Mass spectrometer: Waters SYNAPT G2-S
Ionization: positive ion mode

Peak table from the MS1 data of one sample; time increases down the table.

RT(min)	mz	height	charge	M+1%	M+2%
13.19	443.204	1.1e3	-	-	-
13.19	414.268	5.1e2	-	-	-
13.19	250.178	5.0e2	-	-	-
13.19	310.835	4.0e2	-	-	-
13.19	139.124	3.1e2	-	-	-
13.19	221.162	2.5e2	-	-	-
13.25	232.896	2.7e3	-	-	-
13.25	144.982	1.9e3	-	-	-
13.25	105.954	1.8e3	-	-	-
13.25	243.941	1.7e3	-	-	-
13.25	218.920	1.4e3	-	-	-
13.25	705.132	1.4e3	-	-	-
13.25	148.087	1.3e3	-	-	-
13.25	110.072	1.2e3	-	-	-
13.25	437.873	1.2e3	-	-	-
13.25	166.098	1.1e3	-	-	-
13.25	410.856	9.9e2	-	-	-
13.25	146.981	9.8e2	-	-	-
13.25	412.852	8.3e2	-	-	-
13.25	284.910	7.7e2	-	-	-
13.25	320.863	7.2e2	-	-	-
13.25	123.941	6.6e2	-	-	-
13.25	342.868	6.5e2	-	-	-
13.25	178.123	6.2e2	-	-	-
13.25	251.126	4.6e2	-	-	-
13.25	290.074	4.3e2	-	-	-
13.25	279.193	4.3e2	-	-	-
13.25	453.848	4.2e2	-	-	-
13.25	426.830	4.0e2	-	-	-
13.31	174.938	2.5e3	-	-	-
13.31	231.123	1.3e3	-	-	-
13.31	189.114	8.9e2	-	-	-
13.31	248.871	6.1e2	-	-	-
13.31	175.099	5.9e2	-	-	-
13.39	159.969	2.9e2	-	-	-
13.45	139.924	1.6e3	-	-	-
13.45	121.958	1.4e3	-	-	-
13.45	122.964	1.3e3	-	-	-
13.45	133.064	1.3e3	-	-	-
13.45	109.970	1.1e3	-	-	-
13.45	123.955	7.6e2	-	-	-
13.45	141.936	3.9e2	-	-	-
13.53	108.962	1.5e3	-	-	-
13.53	184.884	7.0e2	-	-	-
13.53	154.967	4.5e2	-	-	-
13.53	110.976	3.0e2	-	-	-
13.58	102.013	1.2e3	-	-	-
13.58	230.889	1.1e3	-	-	-
13.58	104.009	4.5e2	-	-	-
13.58	181.072	4.4e2	-	-	-
13.58	118.065	3.7e2	-	-	-
13.58	154.991	2.1e2	-	-	-
13.58	146.952	1.9e2	-	-	-
13.66	111.968	1.0e3	-	-	-
13.66	116.975	9.9e2	-	-	-
13.66	160.965	5.3e2	-	-	-
13.66	115.979	5.3e2	-	-	-
13.66	100.933	5.1e2	-	-	-
13.66	347.813	2.8e2	-	-	-
13.72	279.863	9.5e2	-	-	-
13.72	307.859	7.8e2	-	-	-
13.72	135.992	7.7e2	-	-	-
13.72	114.960	5.4e2	-	-	-
13.72	219.897	5.4e2	-	-	-
13.72	112.979	4.4e2	-	-	-
13.72	158.002	3.7e2	-	-	-
13.72	155.960	3.0e2	-	-	-
13.72	375.852	2.9e2	-	-	-
13.72	131.975	2.4e2	-	-	-
13.78	158.961	2.6e3	-	-	-
13.78	112.956	2.4e3	-	-	-
13.78	131.951	1.8e3	-	-	-
13.78	191.940	1.8e3	-	-	-
13.78	192.948	1.5e3	-	-	-
13.78	172.977	1.5e3	-	-	-
13.78	247.892	1.1e3	-	-	-
13.78	124.956	9.8e2	-	-	-
13.78	262.856	9.5e2	-	-	-
13.78	234.861	5.8e2	-	-	-
13.78	303.882	5.6e2	-	-	-
13.78	145.930	5.2e2	-	-	-
13.78	392.813	5.1e2	-	-	-
13.78	210.940	3.3e2	-	-	-
13.78	185.927	2.8e2	-	-	-
13.78	166.932	2.7e2	-	-	-
13.78	124.976	2.5e2	-	-	-
13.78	243.900	2.0e2	-	-	-
13.85	130.966	2.7e3	-	-	-
13.85	117.935	2.5e3	-	-	-
13.85	208.943	2.1e3	-	-	-
13.85	114.971	1.7e3	-	-	-
13.85	275.886	8.7e2	-	-	-
13.85	101.940	8.0e2	-	-	-
13.85	214.916	7.3e2	-	-	-
13.85	194.928	5.8e2	-	-	-
13.85	218.867	4.7e2	-	-	-
13.85	150.914	4.6e2	-	-	-
13.85	112.968	4.0e2	-	-	-
13.85	411.753	3.9e2	-	-	-
13.85	183.956	2.8e2	-	-	-
13.85	220.925	2.8e2	-	-	-
13.85	186.955	2.7e2	-	-	-
13.85	348.886	2.4e2	-	-	-
13.85	110.961	2.3e2	-	-	-
13.85	206.947	2.0e2	-	-	-
13.91	159.957	2.6e3	-	-	-
13.91	167.917	1.7e3	1	14	-
13.91	173.982	6.3e2	-	-	-
13.91	211.926	2.9e2	-	-	-
13.91	153.912	2.7e2	-	-	-
13.91	325.867	2.5e2	-	-	-
13.91	396.791	2.3e2	-	-	-
13.91	219.925	2.3e2	-	-	-
13.91	197.898	2.0e2	-	-	-
13.91	143.969	1.5e2	-	-	-
13.91	114.936	1.5e2	-	-	-
13.91	119.089	1.5e2	-	-	-
13.91	140.970	1.4e2	-	-	-
13.91	242.890	1.4e2	-	-	-
13.91	277.869	1.1e2	-	-	-
13.99	201.956	5.5e2	-	-	-
13.99	177.967	3.9e2	-	-	-
13.99	139.963	3.5e2	-	-	-
13.99	207.111	2.9e2	-	-	-
13.99	168.957	2.9e2	-	-	-
14.05	182.934	3.1e2	-	-	-
14.05	210.927	2.0e2	-	-	-
14.05	311.835	1.7e2	-	-	-
14.12	266.913	1.9e2	-	-	-
14.12	115.940	1.8e2	-	-	-
14.12	121.027	1.5e2	-	-	-
14.12	116.927	1.4e2	-	-	-
14.18	219.899	2.6e2	-	-	-
14.18	234.864	2.0e2	-	-	-
14.18	110.060	1.6e2	-	-	-
14.18	229.154	1.4e2	-	-	-
14.18	221.912	1.4e2	-	-	-
14.31	138.964	3.3e2	-	-	-
14.31	263.903	3.0e2	-	-	-
14.31	290.856	2.3e2	-	-	-
14.31	339.831	1.6e2	-	-	-
14.37	129.982	1.9e2	-	-	-
14.45	183.922	1.6e2	-	-	-
14.50	251.907	1.8e2	-	-	-
14.58	267.951	1.4e2	-	-	-
14.64	136.921	1.8e2	-	-	-
